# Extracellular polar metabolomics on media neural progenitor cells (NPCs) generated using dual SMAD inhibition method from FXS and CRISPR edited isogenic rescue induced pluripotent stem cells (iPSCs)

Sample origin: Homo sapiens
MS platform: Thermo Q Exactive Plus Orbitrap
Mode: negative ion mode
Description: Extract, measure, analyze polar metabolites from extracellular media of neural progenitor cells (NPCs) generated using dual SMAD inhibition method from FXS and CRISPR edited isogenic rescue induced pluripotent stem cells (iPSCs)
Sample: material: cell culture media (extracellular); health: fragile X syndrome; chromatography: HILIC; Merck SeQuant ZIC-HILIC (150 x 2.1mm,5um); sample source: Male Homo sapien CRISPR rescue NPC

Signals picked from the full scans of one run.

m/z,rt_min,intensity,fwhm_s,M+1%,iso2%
189.041,1.00,9.0e4,36,-,-
95.060,1.00,8.3e4,22,-,-
218.104,1.00,7.9e4,16,-,-
121.059,1.00,7.8e4,12,-,-
181.071,1.00,6.5e4,19,-,-
126.027,1.02,1.0e5,131,-,-
130.929,1.05,1.2e5,133,-,-
179.034,1.05,7.6e4,38,-,-
122.043,1.05,6.2e4,10,-,-
187.098,1.07,8.4e4,19,-,-
146.046,1.07,7.2e4,23,-,-
127.002,1.07,7.0e4,61,-,-
175.025,1.07,6.9e4,7,-,-
164.065,1.07,6.9e4,17,-,-
116.906,1.17,6.4e4,27,-,-
220.084,1.17,6.2e4,10,-,-
94.040,1.19,1.2e5,14,-,-
115.014,1.19,1.1e5,9,-,-
84.019,1.19,1.0e5,13,-,-
100.998,1.19,1.0e5,13,-,-
79.029,1.19,9.3e4,9,-,-
127.039,1.19,9.0e4,51,-,-
178.072,1.19,8.9e4,53,-,-
123.030,1.19,8.6e4,9,-,-
141.029,1.19,6.6e4,9,-,-
154.061,1.19,6.2e4,6,-,-
76.987,1.21,9.3e4,10,-,-
168.049,1.21,8.1e4,27,-,-
157.086,1.21,6.9e4,51,-,-
192.077,1.21,6.1e4,12,-,-
149.993,1.24,7.7e4,40,-,-
134.972,1.24,6.9e4,19,-,-
94.971,1.24,6.7e4,6,-,-
118.903,1.24,6.3e4,16,-,-
103.998,1.29,6.6e4,19,-,-
103.002,1.31,6.7e4,16,-,-
164.071,1.31,6.1e4,14,-,-
150.041,1.33,1.2e5,139,-,-
134.041,1.33,6.2e4,51,-,-
121.028,1.38,1.7e5,49,-,-
114.935,1.41,8.4e4,52,-,-
156.056,1.43,2.7e5,10,-,-
147.030,1.43,1.7e5,19,-,-
122.071,1.43,1.5e5,25,-,-
218.104,1.43,1.1e5,19,-,-
115.029,1.43,1.1e5,17,-,-
108.032,1.43,1.1e5,51,-,-
197.082,1.43,1.0e5,14,-,-
172.051,1.43,9.3e4,43,-,-
187.081,1.43,9.1e4,10,-,-
119.043,1.43,8.9e4,9,-,-
215.093,1.43,8.4e4,29,-,-
219.088,1.43,8.2e4,10,-,-
189.089,1.43,8.2e4,9,-,-
164.057,1.43,7.6e4,22,-,-
181.050,1.43,7.2e4,9,-,-
197.057,1.43,7.1e4,9,-,-
197.045,1.43,7.1e4,7,-,-
124.058,1.43,7.0e4,6,-,-
215.057,1.43,6.8e4,7,-,-
215.104,1.43,6.7e4,6,-,-
174.961,1.43,6.5e4,6,-,-
165.018,1.43,6.4e4,19,-,-
224.057,1.43,6.1e4,4,-,-
116.958,1.43,5.8e4,7,-,-
172.070,1.45,1.2e5,16,-,-
117.045,1.45,1.0e5,17,-,-
217.073,1.45,9.3e4,35,-,-
190.061,1.45,9.0e4,17,-,-
132.039,1.45,8.7e4,10,-,-
160.070,1.45,7.8e4,14,-,-
103.998,1.45,6.4e4,12,-,-
174.041,1.45,6.2e4,13,-,-
126.030,1.45,5.8e4,20,-,-
216.052,1.45,5.8e4,20,-,-
169.051,1.48,1.5e5,20,-,-
137.046,1.48,9.0e4,16,-,-
96.984,1.48,8.5e4,56,-,-
158.054,1.48,7.9e4,22,-,-
187.098,1.48,7.9e4,7,-,-
135.038,1.48,7.3e4,23,-,-
149.071,1.48,7.2e4,33,-,-
141.029,1.48,7.0e4,7,-,-
164.065,1.48,6.0e4,9,-,-
94.003,1.50,2.6e5,14,-,-
98.035,1.50,1.8e5,26,-,-
155.035,1.50,1.5e5,10,-,-
115.014,1.50,1.4e5,9,-,-
100.998,1.50,1.2e5,9,-,-
141.066,1.50,1.2e5,66,-,-
149.054,1.50,1.1e5,12,-,-
84.019,1.50,1.1e5,7,-,-
168.040,1.50,9.3e4,7,-,-
79.029,1.50,9.2e4,13,-,-
144.019,1.50,8.5e4,12,-,-
154.061,1.50,8.2e4,10,-,-
153.066,1.50,7.8e4,39,-,-
139.014,1.50,7.7e4,23,-,-
215.068,1.50,7.5e4,10,-,-
139.061,1.50,7.2e4,7,-,-
